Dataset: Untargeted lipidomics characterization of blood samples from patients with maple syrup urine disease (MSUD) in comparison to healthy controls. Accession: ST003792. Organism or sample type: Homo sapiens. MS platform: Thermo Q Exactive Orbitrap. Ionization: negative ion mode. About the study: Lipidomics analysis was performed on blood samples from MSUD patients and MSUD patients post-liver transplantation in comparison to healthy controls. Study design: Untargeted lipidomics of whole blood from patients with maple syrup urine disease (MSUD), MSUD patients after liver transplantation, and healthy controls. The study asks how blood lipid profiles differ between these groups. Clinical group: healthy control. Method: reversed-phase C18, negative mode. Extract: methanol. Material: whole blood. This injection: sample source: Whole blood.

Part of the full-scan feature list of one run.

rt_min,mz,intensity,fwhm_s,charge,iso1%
4.84,283.2802,1.0e4,10,-,-
4.84,760.5139,8.9e3,7,-,-
4.84,524.2993,6.8e3,10,-,-
4.84,286.9531,6.1e3,3,-,-
4.84,201.8585,6.0e3,8,-,-
4.85,161.9343,6.3e3,4,-,-
4.85,142.0554,5.7e3,4,-,-
4.86,247.0176,2.5e4,12,-,-
4.86,281.2420,2.0e4,6,-,-
4.86,787.5333,1.1e4,6,-,-
4.86,594.1234,1.0e4,6,-,-
4.86,207.1022,5.6e3,3,-,-
4.86,249.1495,5.1e3,2,-,-
4.86,352.9823,1.1e4,9,-,-
4.86,376.9070,8.0e3,9,-,-
4.86,258.9008,6.9e3,3,-,-
4.86,348.0437,6.1e3,4,-,-
4.88,260.9759,5.7e3,3,-,-
4.88,139.0388,4.3e3,2,-,-
4.88,141.0890,8.5e3,13,-,-
4.88,233.1031,5.4e3,4,-,-
4.89,334.8966,6.9e3,6,-,-
4.89,259.1554,4.9e3,2,-,-
4.90,262.9918,9.3e3,9,-,-
4.91,272.2314,6.4e3,9,-,-
4.91,184.0608,6.3e3,4,-,-
4.91,136.0473,4.8e3,2,-,-
4.92,228.1603,5.6e3,3,-,-
4.92,153.0547,5.5e3,4,-,-
4.93,169.0649,5.8e3,3,-,-
4.94,185.1005,6.4e3,3,-,-
4.95,239.1652,7.1e3,5,-,-
4.95,159.0766,6.5e3,2,-,-
